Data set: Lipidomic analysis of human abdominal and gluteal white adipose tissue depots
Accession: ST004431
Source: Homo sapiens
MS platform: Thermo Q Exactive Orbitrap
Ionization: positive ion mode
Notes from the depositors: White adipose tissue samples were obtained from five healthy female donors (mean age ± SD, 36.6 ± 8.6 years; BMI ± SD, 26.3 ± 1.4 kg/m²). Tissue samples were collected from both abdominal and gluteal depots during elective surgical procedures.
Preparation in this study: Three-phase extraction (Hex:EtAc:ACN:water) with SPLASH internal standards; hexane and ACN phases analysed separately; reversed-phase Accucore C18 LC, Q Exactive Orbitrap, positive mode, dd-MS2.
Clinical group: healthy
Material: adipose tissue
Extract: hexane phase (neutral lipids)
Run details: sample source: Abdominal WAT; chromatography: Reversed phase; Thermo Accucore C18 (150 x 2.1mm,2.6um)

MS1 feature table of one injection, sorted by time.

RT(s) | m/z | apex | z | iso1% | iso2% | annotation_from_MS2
976 | 757.5746 | 4.0e6 | 1 | 55 | 19 |
976 | 841.6891 | 3.2e6 | 1 | 61 | - |
976 | 919.7362 | 3.1e6 | 1 | 60 | - |
981 | 888.7652 | 7.8e6 | 1 | 62 | - | C55H102NO7+
981 | 893.7205 | 5.8e6 | 1 | 65 | - | C55H98NaO7+
989 | 788.6763 | 2.1e7 | 1 | 56 | 19 | TG 46:4, C49H86O6 [M+NH4]+
989 | 793.6316 | 9.8e6 | 1 | 55 | 16 | C49H86NaO6+
989 | 809.6064 | 2.3e6 | 1 | 51 | 20 |
995 | 762.6611 | 3.5e7 | 1 | 52 | - | TG 44:3, C47H84O6 [M+NH4]+
995 | 767.6163 | 1.5e7 | 1 | 54 | 15 | C47H84NaO6+
995 | 783.5906 | 3.3e6 | 1 | 49 | 18 |
997 | 814.6922 | 1.7e7 | 1 | 58 | 19 | TG 48:5, C51H88O6 [M+NH4]+
997 | 819.6475 | 7.5e6 | 1 | 56 | 18 | C51H88NaO6+
997 | 634.6502 | 2.4e6 | 1 | 45 | - | C42H84NO2+
997 | 835.6221 | 1.8e6 | 1 | 57 | 23 |
1003 | 812.6768 | 3.0e6 | 1 | 55 | - | TG 48:6, C51H86O6 [M+NH4]+
1003 | 817.6323 | 1.7e6 | 1 | 57 | - | C51H86O6 [M+Na]+
1006 | 724.6456 | 6.6e6 | 1 | 49 | 15 | TG 41:1, C44H82O6 [M+NH4]+
1006 | 920.3118 | 5.1e6 | 1 | 90 | 77 |
1006 | 729.6009 | 3.5e6 | 1 | 48 | 12 | C44H82NaO6+
1011 | 698.6299 | 4.7e6 | 1 | 47 | 12 | C42H84NO6+
1011 | 703.5853 | 2.4e6 | 1 | 47 | 13 | C42H80NaO6+
1011 | 781.6322 | 1.7e6 | 1 | 54 | 14 |
1014 | 750.6611 | 5.7e6 | 1 | 53 | - | TG 43:2, C46H84O6 [M+NH4]+
1014 | 755.6165 | 3.1e6 | 1 | 50 | 14 | C46H84O6 [M+Na]+
1022 | 699.5962 | 4.1e6 | 1 | 47 | 11 |
1022 | 869.7196 | 3.8e6 | 1 | 62 | - |
1022 | 721.5780 | 2.9e6 | 1 | 45 | 11 |
1022 | 897.6945 | 2.7e6 | 1 | 62 | 20 |
1027 | 840.7076 | 6.6e6 | 1 | 58 | - | TG 50:6, C53H90O6 [M+NH4]+
1027 | 845.6633 | 3.1e6 | 1 | 60 | - |
1027 | 871.6789 | 1.6e6 | 1 | 63 | - |
1030 | 921.7510 | 7.0e6 | 1 | 64 | - |
1030 | 843.7038 | 1.8e6 | 1 | 59 | - |
1032 | 916.7961 | 1.1e7 | 1 | 62 | - |
1032 | 776.6762 | 3.8e6 | 1 | 52 | - | TG 45:3, C48H86O6 [M+NH4]+
1032 | 838.7487 | 3.0e6 | 1 | 65 | - |
1032 | 802.6920 | 2.3e6 | 1 | 56 | - | TG 47:4, C50H88O6 [M+NH4]+
1038 | 743.6161 | 3.9e7 | 1 | 50 | 13 |
1038 | 890.7805 | 3.6e7 | 1 | 60 | - | C55H104NO7+
1038 | 895.7357 | 1.6e7 | 1 | 64 | - |
1038 | 759.5899 | 6.8e6 | 1 | 51 | 18 |
1038 | 911.7100 | 1.7e6 | 1 | 69 | - |
1038 | 738.5924 | 1.6e6 | - | - | - |
1041 | 738.6611 | 2.3e8 | 1 | 51 | 14 |
1041 | 795.6471 | 2.6e7 | 1 | 54 | 15 | C49H88NaO6+
1041 | 811.6228 | 5.5e6 | 1 | 58 | 20 |
1043 | 790.6917 | 2.1e8 | 1 | 55 | 17 | TG 46:3, C49H88O6 [M+NH4]+
1046 | 712.6455 | 1.6e8 | 1 | 48 | 12 | TG 40:0, C43H82O6 [M+NH4]+
1046 | 717.6005 | 1.7e7 | 1 | 49 | 12 | C43H82O6 [M+Na]+
1046 | 864.7646 | 9.3e6 | 1 | 58 | - | C53H102NO7+
1046 | 467.4098 | 2.6e6 | 1 | 30 | - | C29H55O4+
1046 | 733.5745 | 2.4e6 | 1 | 53 | 20 |
1046 | 439.3784 | 2.2e6 | 1 | 28 | - |
1049 | 764.6766 | 3.4e8 | 1 | 52 | 15 |
1049 | 816.7076 | 2.2e8 | 1 | 56 | 18 |
1049 | 769.6314 | 3.7e7 | 1 | 51 | 14 |
1049 | 866.7231 | 6.9e6 | 1 | 55 | - | TG 52:7, C55H92O6 [M+NH4]+
1049 | 785.6064 | 6.5e6 | 1 | 48 | 20 |
1049 | 800.6756 | 2.3e6 | 1 | 56 | - | C50H90NO6+
1049 | 523.4728 | 1.6e6 | 1 | 30 | - |
1051 | 918.7543 | 5.6e6 | 1 | 66 | - | C59H100NO6+
1054 | 995.3314 | 3.3e6 | 1 | 91 | 50 |
1054 | 994.3298 | 3.2e6 | - | - | - |
1054 | 867.7830 | 1.9e6 | 1 | 32 | - |
1054 | 854.7235 | 1.7e6 | 1 | 51 | - | TG 51:6, C54H92O6 [M+NH4]+
1054 | 904.7947 | 1.6e6 | 1 | 68 | - |
1057 | 821.6626 | 2.4e7 | 1 | 56 | 18 |
1057 | 880.7170 | 1.8e7 | 1 | 67 | 22 |
1057 | 837.6381 | 5.4e6 | 1 | 55 | 23 |
1057 | 885.6713 | 3.0e6 | 1 | 62 | - |
1062 | 1129.3168 | 1.7e6 | 1 | 93 | 75 |
1067 | 842.7234 | 1.3e8 | 1 | 57 | 18 | TG 50:5, C53H92O6 [M+NH4]+
1067 | 868.7393 | 6.1e7 | 1 | 59 | - |
1067 | 847.6786 | 2.0e7 | 1 | 60 | - | C53H92O6 [M+Na]+
1067 | 863.6531 | 4.6e6 | 1 | 54 | - |
1070 | 894.7550 | 1.1e8 | 1 | 63 | 20 |
1070 | 840.7082 | 1.4e7 | 1 | 56 | - | TG 50:6, C53H90O6 [M+NH4]+
1070 | 892.7393 | 7.4e6 | 1 | 63 | - | TG 54:8, C57H94O6 [M+NH4]+
1070 | 845.6646 | 2.3e6 | 1 | 63 | - |
1072 | 899.7101 | 1.8e7 | 1 | 64 | 20 |
1072 | 915.6841 | 4.1e6 | 1 | 69 | - |
1075 | 752.6771 | 4.4e7 | 1 | 50 | 14 | TG 43:1, C46H86O6 [M+NH4]+
1075 | 757.6324 | 8.3e6 | 1 | 50 | 14 | C46H86NaO6+
1075 | 944.7703 | 3.5e6 | 1 | 73 | - | C61H98O6 [M+NH4]+
1078 | 804.7084 | 2.8e7 | 1 | 57 | - | TG 47:3, C50H90O6 [M+NH4]+
1078 | 809.6639 | 5.7e6 | 1 | 60 | 19 |
1078 | 920.8238 | 4.5e6 | 1 | 56 | 18 |
1080 | 778.6928 | 3.5e7 | 1 | 53 | 17 | TG 45:2, C48H88O6 [M+NH4]+
1080 | 726.6617 | 2.3e7 | 1 | 51 | 13 | TG 41:0, C44H84O6 [M+NH4]+
1080 | 918.8119 | 9.1e6 | - | - | - |
1080 | 783.6481 | 8.4e6 | 1 | 51 | 14 | C48H88O6 [M+Na]+
1080 | 731.6170 | 5.7e6 | 1 | 47 | 12 |
1080 | 923.7705 | 4.6e6 | 1 | 60 | 39 |
1086 | 873.6946 | 1.4e7 | 1 | 59 | 19 |
1086 | 889.6688 | 3.2e6 | 1 | 58 | - |
1086 | 861.6948 | 1.8e6 | 1 | 62 | - |
1088 | 892.7966 | 1.5e7 | 1 | 59 | - | C55H106NO7+
1088 | 897.7556 | 8.2e6 | 1 | 59 | 39 | C55H102NaO7+
1091 | 918.7554 | 5.0e6 | 1 | 61 | - | C59H100NO6+
